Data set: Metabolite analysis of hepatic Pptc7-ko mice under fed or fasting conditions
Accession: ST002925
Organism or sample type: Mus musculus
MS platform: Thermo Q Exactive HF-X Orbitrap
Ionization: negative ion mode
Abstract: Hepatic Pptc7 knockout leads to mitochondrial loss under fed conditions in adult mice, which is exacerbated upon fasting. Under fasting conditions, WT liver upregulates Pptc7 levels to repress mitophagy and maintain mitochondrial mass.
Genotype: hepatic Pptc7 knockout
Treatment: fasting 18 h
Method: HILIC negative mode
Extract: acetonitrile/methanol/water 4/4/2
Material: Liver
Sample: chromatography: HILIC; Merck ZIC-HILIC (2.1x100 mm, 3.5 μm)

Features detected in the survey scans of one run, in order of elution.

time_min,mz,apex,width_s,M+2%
19.78,155.037,6.6e5,11,-
19.84,140.985,1.1e6,5,-
19.85,84.950,1.2e6,47,-
19.86,201.025,1.9e6,293,-
19.94,130.956,9.3e5,293,-
19.98,134.046,2.4e6,47,-
20.01,155.035,7.6e5,7,-
20.02,155.124,1.4e6,3,-
20.02,140.985,1.2e6,8,-
20.02,173.102,9.4e5,3,-
20.02,120.037,7.7e5,13,-
20.02,141.123,7.4e5,3,-
20.04,154.966,7.8e5,28,-
20.04,172.916,5.4e5,22,-
20.07,91.029,9.8e5,52,-
20.08,75.008,6.6e5,107,-
20.11,154.967,5.9e5,4,-
20.12,88.987,1.5e6,18,-
20.12,173.000,5.1e5,11,-
20.17,140.985,1.2e6,6,-
20.17,154.965,7.7e5,7,-
20.17,172.915,5.3e5,7,-
20.18,76.969,8.1e5,10,-
20.22,120.037,8.0e5,10,-
20.24,172.810,1.3e6,9,-
20.24,140.908,1.1e6,9,-
20.24,232.694,6.2e5,9,-
20.26,155.124,1.3e6,5,-
20.27,173.102,8.7e5,5,-
20.30,136.990,2.2e6,25,-
20.30,120.037,8.1e5,13,-
20.30,155.037,6.8e5,8,-
20.31,140.985,6.4e5,3,-
20.38,99.006,7.7e5,4,-
20.39,155.035,7.7e5,42,-
20.41,99.005,9.9e5,29,-
20.42,84.950,9.9e5,2,-
20.46,154.964,6.1e5,10,-
20.48,76.969,6.9e5,2,-
20.50,84.950,1.2e6,21,-
20.50,140.985,1.1e6,8,-
20.51,127.000,8.8e5,451,-
20.54,88.987,1.3e6,22,-
20.58,115.039,5.4e5,138,-
20.58,172.998,5.1e5,24,-
20.63,76.969,8.1e5,13,-
20.64,134.046,1.9e6,12,-
20.64,120.037,7.9e5,14,-
20.65,155.128,8.8e5,19,-
20.71,155.037,6.5e5,9,-
20.73,120.037,7.8e5,8,-
20.74,166.017,9.0e5,9,-
20.75,101.023,9.2e5,74,-
20.75,112.051,7.0e5,18,-
20.76,95.979,1.2e6,76,-
20.76,88.039,1.2e6,33,-
20.76,103.039,1.0e6,24,-
20.76,74.024,1.0e6,37,-
20.77,154.876,2.2e6,33,-
20.77,173.107,5.6e5,15,-
20.78,124.039,6.9e5,25,-
20.78,154.967,6.6e5,11,-
20.78,115.039,5.2e5,29,-
20.84,134.046,4.2e6,11,-
20.85,140.985,1.3e6,14,-
20.86,99.006,7.8e5,3,-
20.90,76.969,8.6e5,28,-
20.92,154.965,7.3e5,10,-
20.95,120.037,8.4e5,16,-
20.96,84.950,1.2e6,15,-
21.00,95.979,1.3e6,34,-
21.00,155.038,7.2e5,7,-
21.04,114.935,7.5e5,6,-
21.05,116.024,1.3e6,6,-
21.07,114.935,7.4e5,2,-
21.08,120.037,7.1e5,5,-
21.11,155.124,1.2e6,26,-
21.11,173.102,7.5e5,26,-
21.12,140.907,1.1e6,12,-
21.12,141.123,7.3e5,17,-
21.13,114.935,8.6e5,4,-
21.13,120.037,7.8e5,24,-
21.14,136.990,1.9e6,44,-
21.18,88.039,7.3e5,21,-
21.19,155.035,6.9e5,27,-
21.23,128.034,9.9e5,6,-
21.25,114.935,1.1e6,7,-
21.31,169.928,5.2e5,70,-
21.33,76.969,6.7e5,14,-
21.34,114.935,1.1e6,2,-
21.34,112.051,5.9e5,21,-
21.35,116.024,1.3e6,17,-
21.38,84.950,1.3e6,25,-
21.39,114.935,1.2e6,3,-
21.40,123.901,7.6e5,53,-
21.42,124.001,9.9e5,32,-
21.43,167.931,1.5e6,78,-
21.43,140.908,5.7e5,4,-
21.46,140.985,8.2e5,7,-
21.47,116.024,1.3e6,4,-
21.48,154.876,1.3e6,8,-
21.48,146.850,6.7e5,5,-
21.48,172.810,5.6e5,8,-
21.49,140.908,1.0e6,4,-
21.49,124.001,1.0e6,2,-
21.49,155.124,7.2e5,10,-
21.49,141.123,5.9e5,10,-
21.50,128.034,1.2e6,19,-
21.50,114.935,1.2e6,7,-
21.53,114.935,1.2e6,3,-
21.53,116.933,6.5e5,31,-
21.53,120.037,6.0e5,2,-
21.53,76.969,5.2e5,2,-
21.56,76.969,5.3e5,2,-
21.58,120.037,5.8e5,2,-
21.59,112.051,7.6e5,14,-
21.61,120.037,5.7e5,3,-
21.62,114.935,1.2e6,4,-
21.62,112.985,9.0e5,29,-
21.63,76.969,5.1e5,4,-
21.68,120.037,6.1e5,3,-
21.69,112.985,1.2e6,4,-
21.69,114.935,1.1e6,6,-
21.75,116.024,1.4e6,19,-
21.75,101.060,5.1e5,26,-
21.76,112.051,1.1e6,9,-
21.77,124.001,1.3e6,16,-
21.77,91.029,1.2e6,87,-
21.77,154.876,9.0e5,6,-
21.77,140.908,8.0e5,19,-
21.77,141.123,5.5e5,15,-
21.78,114.935,1.0e6,4,-
21.83,114.935,9.6e5,3,-
21.86,91.029,1.3e6,10,-
21.88,98.948,7.9e5,6,-
21.88,146.850,6.5e5,17,-
21.89,134.046,1.9e6,74,-
21.89,112.051,1.1e6,6,-
21.89,88.039,6.0e5,8,-
21.90,96.008,6.6e5,26,-
21.95,93.008,9.9e5,9,-
21.96,194.988,5.7e5,15,-
21.97,98.948,1.4e6,16,-
21.97,197.963,1.1e6,15,-
21.97,126.904,5.7e5,12,-
22.02,116.024,1.6e6,39,-
22.02,114.935,8.9e5,3,-
22.05,124.001,1.9e6,17,-
22.05,91.029,1.4e6,3,-
22.05,160.911,6.4e5,79,-
22.07,116.927,1.4e6,4,-
22.07,317.902,7.3e5,5,-
22.08,119.946,9.7e5,59,-
22.08,135.019,5.1e5,73,-
22.09,124.001,1.9e6,6,-
22.11,286.912,1.3e6,13,-
22.11,256.869,5.9e5,17,-
22.12,208.934,4.2e6,15,-
22.12,508.813,3.6e6,9,36
22.12,448.846,2.4e6,13,-
22.12,130.956,1.3e6,21,-
22.12,155.946,1.1e6,27,-
22.12,632.772,1.0e6,17,42
22.12,452.872,9.8e5,52,21
22.12,276.876,7.0e5,12,-
22.12,288.909,6.6e5,9,-
22.12,374.862,6.5e5,10,-
22.13,494.828,4.9e6,46,25
22.13,274.880,4.4e6,21,-
22.13,512.838,4.4e6,49,-
22.13,470.828,4.0e6,27,22
22.13,174.954,3.7e6,56,-
22.13,452.817,3.7e6,28,-
22.13,116.928,3.7e6,4,-
22.13,412.825,3.5e6,14,25
22.13,313.898,3.5e6,20,-
22.13,392.851,3.5e6,41,-
22.13,490.802,2.2e6,11,-
22.13,336.898,2.0e6,17,15
22.13,434.806,1.9e6,28,-
22.13,210.931,1.7e6,11,-
22.13,550.769,1.4e6,12,30
22.13,512.784,1.3e6,14,-
22.13,76.969,1.2e6,3,-
22.13,314.895,1.1e6,20,-
22.13,91.029,9.3e5,2,-
22.13,354.854,9.1e5,21,-
22.13,454.814,8.9e5,23,-
22.13,296.884,8.6e5,21,-
22.13,590.761,6.2e5,16,-
22.13,628.746,5.8e5,10,-
22.14,128.034,1.8e6,76,-
22.14,276.930,7.8e5,23,-
22.14,279.233,6.6e5,78,-
22.14,132.953,6.4e5,12,-
22.14,136.935,6.2e5,23,-
22.15,84.950,2.5e6,7,-
22.15,236.918,1.2e6,23,-
22.15,233.159,8.9e5,13,-
22.15,156.943,6.4e5,23,-
